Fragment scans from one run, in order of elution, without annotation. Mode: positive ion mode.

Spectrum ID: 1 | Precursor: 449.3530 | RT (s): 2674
83.026 | 7
86.111 | 16
87.056 | 5
99.083 | 21
100.032 | 11
109.120 | 3
137.130 | 4
141.042 | 58
142.058 | 62
143.104 | 11
148.958 | 7
149.995 | 14
151.080 | 5
166.989 | 5
168.151 | 8
181.109 | 4
277.213 | 4
287.778 | 6
289.301 | 27
290.241 | 35
291.243 | 52
307.117 | 19
308.218 | 65
309.220 | 100
337.201 | 3
363.322 | 3
377.375 | 7
389.436 | 10
393.190 | 8
413.436 | 6
431.379 | 46
432.468 | 12
END

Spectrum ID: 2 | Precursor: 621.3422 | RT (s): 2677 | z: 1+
147.117 | 5
159.080 | 7
161.096 | 5
173.035 | 5
193.041 | 6
205.065 | 11
213.163 | 11
215.143 | 28
223.052 | 41
225.067 | 47
227.199 | 3
229.098 | 32
239.083 | 39
241.195 | 7
243.175 | 10
244.996 | 3
271.205 | 58
279.114 | 52
281.129 | 12
285.163 | 7
295.144 | 4
297.123 | 7
321.027 | 5
335.177 | 36
337.193 | 21
351.183 | 3
377.090 | 4
397.061 | 8
415.179 | 88
433.154 | 43
453.122 | 50
479.081 | 12
509.185 | 100
565.237 | 8
END

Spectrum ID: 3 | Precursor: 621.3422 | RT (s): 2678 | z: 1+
215.107 | 4
229.061 | 4
239.101 | 4
241.170 | 9
271.190 | 18
279.166 | 6
335.218 | 19
337.283 | 5
415.226 | 25
433.268 | 7
453.206 | 4
479.171 | 3
509.235 | 32
565.306 | 100
603.556 | 6
END

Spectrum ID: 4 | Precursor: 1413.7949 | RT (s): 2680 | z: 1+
550.186 | 1
696.292 | 4
697.282 | 3
885.664 | 2
900.674 | 2
901.700 | 5
902.751 | 2
1047.712 | 2
1250.928 | 2
1265.792 | 3
1266.816 | 23
1267.799 | 11
1413.800 | 100
END

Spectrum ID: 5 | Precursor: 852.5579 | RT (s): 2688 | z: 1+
184.107 | 90
222.210 | 5
406.670 | 31
449.071 | 8
469.488 | 9
524.469 | 12
528.881 | 12
578.960 | 6
605.708 | 5
623.870 | 4
634.623 | 7
653.744 | 60
659.292 | 6
667.830 | 13
691.334 | 8
711.798 | 6
722.697 | 6
754.606 | 8
761.621 | 11
764.452 | 6
765.637 | 88
781.720 | 8
784.454 | 6
790.441 | 5
792.528 | 20
793.804 | 66
795.497 | 15
809.849 | 27
816.587 | 4
817.719 | 12
818.736 | 12
820.459 | 5
832.787 | 7
834.865 | 100
835.655 | 6
843.707 | 16
END

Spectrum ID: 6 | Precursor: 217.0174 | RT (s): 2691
114.934 | 18
121.099 | 7
128.927 | 8
137.164 | 6
147.098 | 14
155.109 | 30
157.052 | 100
157.935 | 15
160.990 | 13
173.058 | 90
174.188 | 10
199.128 | 79
END

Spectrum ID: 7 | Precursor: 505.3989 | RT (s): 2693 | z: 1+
125.016 | 3
167.182 | 3
193.069 | 4
199.064 | 4
229.120 | 7
233.111 | 6
257.183 | 6
283.279 | 7
309.246 | 4
311.250 | 4
335.170 | 10
341.407 | 5
351.036 | 5
369.369 | 6
407.394 | 7
408.906 | 3
420.773 | 7
431.656 | 5
433.219 | 8
441.461 | 10
459.550 | 8
461.433 | 8
465.426 | 5
469.498 | 14
478.472 | 14
487.540 | 100
488.384 | 14
489.576 | 8
492.217 | 4
497.063 | 33
END

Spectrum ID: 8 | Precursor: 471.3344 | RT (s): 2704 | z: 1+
183.192 | 5
231.095 | 5
271.288 | 5
297.356 | 7
329.253 | 31
330.225 | 100
331.192 | 36
383.185 | 4
389.405 | 4
411.352 | 16
412.492 | 4
413.498 | 5
453.370 | 42
454.475 | 8
463.309 | 5
END

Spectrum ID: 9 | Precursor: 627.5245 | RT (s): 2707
157.027 | 5
185.036 | 5
187.109 | 3
203.167 | 5
204.143 | 3
213.202 | 4
269.225 | 4
270.289 | 6
314.322 | 15
339.285 | 40
340.310 | 100
341.305 | 60
393.823 | 3
469.481 | 3
609.613 | 10
610.764 | 5
END

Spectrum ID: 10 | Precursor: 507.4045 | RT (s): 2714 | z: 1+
197.219 | 3
243.017 | 4
253.163 | 8
271.043 | 4
277.290 | 4
297.292 | 5
311.360 | 4
321.215 | 4
323.295 | 4
378.424 | 13
387.385 | 4
399.665 | 3
409.434 | 7
411.137 | 3
423.024 | 4
433.476 | 5
436.353 | 4
445.525 | 3
447.398 | 11
448.503 | 10
449.450 | 8
450.127 | 3
454.289 | 4
461.498 | 6
471.538 | 6
477.280 | 3
488.387 | 4
489.480 | 100
490.570 | 17
499.568 | 6
END

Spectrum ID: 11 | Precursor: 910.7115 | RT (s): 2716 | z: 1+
283.008 | 37
283.992 | 14
285.026 | 18
556.596 | 4
580.152 | 4
611.343 | 3
626.904 | 5
627.746 | 14
628.594 | 7
647.669 | 8
648.576 | 65
649.624 | 54
650.556 | 100
651.589 | 19
652.448 | 4
667.577 | 5
668.526 | 6
701.698 | 5
711.779 | 3
791.638 | 9
809.667 | 6
823.523 | 7
824.636 | 4
825.576 | 5
826.594 | 8
851.719 | 3
879.408 | 5
892.553 | 6
893.837 | 7
END

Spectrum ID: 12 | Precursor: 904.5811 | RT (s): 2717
287.058 | 100
288.068 | 11
289.037 | 8
463.458 | 5
470.379 | 11
471.508 | 11
528.624 | 8
534.345 | 7
603.831 | 10
604.704 | 6
605.734 | 12
622.945 | 6
625.581 | 10
626.622 | 17
641.467 | 7
645.864 | 7
648.431 | 6
651.572 | 5
657.613 | 9
666.538 | 5
675.459 | 5
705.525 | 6
719.757 | 8
767.794 | 9
774.600 | 10
781.909 | 8
817.831 | 15
819.479 | 30
841.624 | 5
842.863 | 8
845.928 | 8
846.747 | 11
872.662 | 7
885.705 | 16
886.857 | 9
887.707 | 19
END

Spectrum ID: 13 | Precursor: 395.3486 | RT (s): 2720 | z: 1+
125.154 | 11
135.068 | 7
137.105 | 7
149.111 | 8
151.018 | 6
153.131 | 5
154.071 | 3
191.065 | 8
198.055 | 3
205.212 | 7
209.213 | 6
237.237 | 5
241.125 | 6
254.183 | 5
267.247 | 4
269.235 | 7
282.255 | 3
283.141 | 5
295.207 | 5
295.997 | 3
305.285 | 3
323.120 | 3
325.394 | 4
331.393 | 4
337.418 | 6
349.335 | 6
352.436 | 6
360.295 | 3
363.373 | 4
377.336 | 100
378.335 | 4
END

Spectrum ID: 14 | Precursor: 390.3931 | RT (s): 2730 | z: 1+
99.043 | 5
107.006 | 5
109.065 | 3
135.006 | 4
159.182 | 12
169.142 | 5
175.139 | 6
203.135 | 7
232.926 | 3
250.112 | 5
251.166 | 4
263.217 | 4
334.388 | 4
349.071 | 5
355.314 | 8
370.853 | 13
372.428 | 45
373.461 | 100
382.022 | 7
END

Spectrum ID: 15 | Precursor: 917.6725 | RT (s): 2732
469.373 | 54
470.378 | 100
471.366 | 53
END

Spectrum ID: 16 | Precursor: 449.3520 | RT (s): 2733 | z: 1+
129.159 | 7
149.023 | 100
150.027 | 75
151.028 | 27
292.907 | 6
332.673 | 7
363.986 | 6
371.314 | 7
END

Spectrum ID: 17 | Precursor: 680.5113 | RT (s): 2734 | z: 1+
184.073 | 100
185.077 | 28
186.077 | 13
END

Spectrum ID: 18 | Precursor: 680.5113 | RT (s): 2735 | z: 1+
183.993 | 100
184.980 | 34
185.987 | 14
END

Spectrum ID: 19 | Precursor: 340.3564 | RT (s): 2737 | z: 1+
80.075 | 6
83.047 | 13
93.076 | 3
95.059 | 15
111.129 | 22
111.992 | 5
114.923 | 7
121.082 | 6
127.162 | 5
135.090 | 12
140.151 | 9
142.151 | 9
152.199 | 16
166.097 | 4
168.121 | 5
175.082 | 7
176.113 | 8
191.071 | 18
192.247 | 15
195.175 | 9
222.193 | 15
226.080 | 11
232.084 | 7
237.005 | 5
248.302 | 24
251.197 | 10
266.330 | 35
276.090 | 6
280.207 | 25
285.340 | 32
298.360 | 14
308.092 | 22
322.289 | 100
323.327 | 39
332.284 | 16
END

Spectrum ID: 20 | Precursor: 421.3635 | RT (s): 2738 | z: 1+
95.078 | 4
137.114 | 4
149.107 | 4
155.029 | 5
195.136 | 4
227.205 | 3
290.258 | 3
295.138 | 10
305.370 | 3
309.298 | 3
333.342 | 3
347.430 | 5
358.207 | 3
361.306 | 10
363.375 | 6
365.333 | 3
376.401 | 16
377.920 | 4
386.442 | 4
403.448 | 100
404.422 | 8
413.296 | 3
END

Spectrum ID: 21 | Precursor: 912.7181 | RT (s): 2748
339.779 | 13
369.415 | 23
370.402 | 14
478.199 | 8
481.539 | 8
534.504 | 7
584.081 | 6
588.199 | 6
629.955 | 18
631.750 | 12
632.506 | 19
647.464 | 7
649.746 | 21
651.860 | 13
652.696 | 100
653.727 | 6
663.671 | 7
700.604 | 7
723.593 | 15
749.413 | 6
752.168 | 8
767.477 | 16
772.807 | 9
825.660 | 46
827.536 | 20
828.581 | 9
838.623 | 7
851.883 | 9
852.745 | 19
853.598 | 17
854.416 | 6
861.937 | 9
867.621 | 12
871.883 | 8
893.402 | 7
894.540 | 15
END

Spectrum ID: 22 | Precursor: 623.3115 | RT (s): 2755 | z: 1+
249.246 | 7
267.276 | 75
321.961 | 57
511.266 | 4
567.343 | 13
604.925 | 9
605.684 | 27
606.296 | 100
END

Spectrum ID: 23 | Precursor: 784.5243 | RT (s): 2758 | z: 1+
146.981 | 6
184.073 | 100
203.143 | 4
207.998 | 3
219.174 | 16
220.178 | 7
227.201 | 4
260.163 | 3
313.274 | 14
445.230 | 6
446.235 | 4
459.247 | 4
460.253 | 3
599.503 | 12
END

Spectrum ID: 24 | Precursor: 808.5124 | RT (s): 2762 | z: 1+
241.096 | 9
242.098 | 5
370.196 | 51
371.194 | 35
372.183 | 4
588.455 | 45
589.420 | 100
590.376 | 21
723.622 | 5
END

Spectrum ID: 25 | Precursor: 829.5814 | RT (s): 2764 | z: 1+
184.073 | 90
185.077 | 11
219.174 | 100
742.440 | 4
END

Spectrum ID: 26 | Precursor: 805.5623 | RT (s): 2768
219.052 | 3
220.078 | 4
241.075 | 11
370.154 | 60
588.342 | 100
END

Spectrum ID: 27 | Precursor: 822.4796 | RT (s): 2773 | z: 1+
184.124 | 4
222.244 | 5
313.326 | 3
339.289 | 4
368.316 | 5
385.190 | 5
386.309 | 7
459.254 | 12
460.345 | 13
483.327 | 15
484.385 | 29
510.433 | 9
518.551 | 4
586.375 | 5
591.924 | 3
604.422 | 46
623.618 | 100
624.423 | 3
637.657 | 11
639.628 | 3
695.900 | 4
702.631 | 7
720.036 | 3
721.562 | 4
737.690 | 4
762.505 | 8
763.664 | 19
766.451 | 9
779.608 | 4
793.788 | 3
804.666 | 9
805.708 | 4
END

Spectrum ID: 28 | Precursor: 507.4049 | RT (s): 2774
105.066 | 51
182.883 | 46
200.130 | 45
225.005 | 48
228.902 | 57
255.735 | 48
395.290 | 53
453.463 | 49
467.199 | 60
489.471 | 100
END

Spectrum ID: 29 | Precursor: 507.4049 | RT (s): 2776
225.020 | 4
233.176 | 4
251.259 | 3
253.129 | 9
293.351 | 3
335.340 | 4
409.368 | 12
411.378 | 3
431.514 | 3
435.416 | 3
447.273 | 15
448.361 | 12
461.470 | 4
462.660 | 4
465.323 | 8
471.507 | 8
477.435 | 5
489.484 | 100
490.438 | 26
499.130 | 7
END

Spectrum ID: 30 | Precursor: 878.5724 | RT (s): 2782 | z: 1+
184.073 | 22
463.227 | 3
509.202 | 3
791.457 | 23
793.495 | 100
END

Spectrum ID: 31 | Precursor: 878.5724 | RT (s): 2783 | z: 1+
485.287 | 3
791.600 | 27
793.543 | 100
819.684 | 6
860.651 | 10
861.710 | 3
END

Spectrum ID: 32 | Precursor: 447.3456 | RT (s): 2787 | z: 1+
85.039 | 19
99.045 | 16
141.033 | 73
148.901 | 4
289.083 | 100
307.160 | 24
END

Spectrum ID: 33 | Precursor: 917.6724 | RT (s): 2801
469.385 | 58
470.374 | 100
471.373 | 55
END

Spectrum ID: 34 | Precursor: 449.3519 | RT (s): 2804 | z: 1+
100.865 | 6
138.066 | 7
149.023 | 100
150.027 | 79
151.027 | 35
219.769 | 7
221.038 | 7
322.138 | 7
400.420 | 8
411.170 | 6
END

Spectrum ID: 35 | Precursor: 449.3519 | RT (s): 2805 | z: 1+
85.003 | 31
99.037 | 20
100.098 | 12
141.050 | 71
142.049 | 59
143.062 | 18
148.913 | 7
149.982 | 4
150.975 | 4
167.942 | 4
289.073 | 42
290.119 | 92
291.100 | 100
307.141 | 6
308.131 | 21
309.170 | 25
431.395 | 9
END

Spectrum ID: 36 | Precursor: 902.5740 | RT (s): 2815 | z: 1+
94.874 | 42
96.030 | 35
123.842 | 34
160.946 | 35
184.072 | 100
280.690 | 34
495.165 | 39
498.998 | 35
507.701 | 46
574.270 | 39
599.514 | 34
615.858 | 37
738.091 | 41
806.975 | 39
817.505 | 85
820.184 | 49
863.869 | 44
891.623 | 41
END

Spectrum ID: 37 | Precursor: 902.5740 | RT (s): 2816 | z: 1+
227.268 | 4
385.432 | 4
442.488 | 11
452.871 | 7
455.406 | 40
456.356 | 53
463.345 | 8
469.390 | 100
470.444 | 83
547.407 | 9
568.531 | 4
592.273 | 7
594.700 | 4
603.522 | 5
612.502 | 20
618.816 | 5
640.661 | 13
648.694 | 4
661.732 | 8
662.711 | 6
685.825 | 6
701.699 | 4
717.779 | 8
782.701 | 7
801.777 | 7
811.776 | 4
817.681 | 34
818.651 | 6
842.846 | 9
843.773 | 13
844.602 | 10
856.725 | 5
867.650 | 6
883.697 | 7
884.823 | 52
885.621 | 8
END

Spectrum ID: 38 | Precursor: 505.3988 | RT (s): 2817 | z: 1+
145.102 | 4
152.019 | 9
152.996 | 14
175.071 | 5
177.171 | 6
203.178 | 8
225.210 | 8
235.079 | 6
252.245 | 45
253.179 | 29
265.240 | 3
274.079 | 11
275.836 | 12
277.029 | 20
281.090 | 4
285.168 | 15
287.260 | 6
317.279 | 6
353.401 | 21
373.432 | 10
389.368 | 17
407.421 | 6
411.290 | 7
421.502 | 16
427.476 | 4
439.825 | 7
445.427 | 11
446.442 | 22
460.331 | 12
478.772 | 15
487.521 | 100
488.654 | 24
497.436 | 6
END

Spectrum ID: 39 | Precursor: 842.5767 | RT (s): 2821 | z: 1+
184.021 | 13
262.188 | 7
356.259 | 6
437.245 | 5
463.345 | 7
472.312 | 6
487.313 | 15
488.419 | 5
491.550 | 11
500.665 | 6
503.355 | 5
504.272 | 5
505.339 | 8
513.386 | 10
518.625 | 10
560.282 | 7
568.586 | 5
586.175 | 5
605.649 | 8
643.564 | 9
648.098 | 5
657.680 | 37
659.688 | 13
683.842 | 9
699.885 | 10
701.649 | 7
741.573 | 100
744.937 | 4
755.594 | 7
757.619 | 9
768.475 | 40
782.631 | 9
783.646 | 29
799.592 | 6
824.659 | 28
825.855 | 11
END

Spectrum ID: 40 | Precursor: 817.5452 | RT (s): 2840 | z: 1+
184.061 | 3
203.112 | 6
219.127 | 100
526.333 | 10
576.452 | 8
631.749 | 5
632.555 | 11
688.479 | 26
743.251 | 3
744.378 | 45
799.659 | 5
800.645 | 4
END

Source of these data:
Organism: Homo sapiens
Mass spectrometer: LTQ Orbitrap Velos
Material: Calu-3 2B4 cells
Treatment: MERS-CoV delta35 mutant infection
Time: 3 hours
Method: lipidomics, positive mode
Title: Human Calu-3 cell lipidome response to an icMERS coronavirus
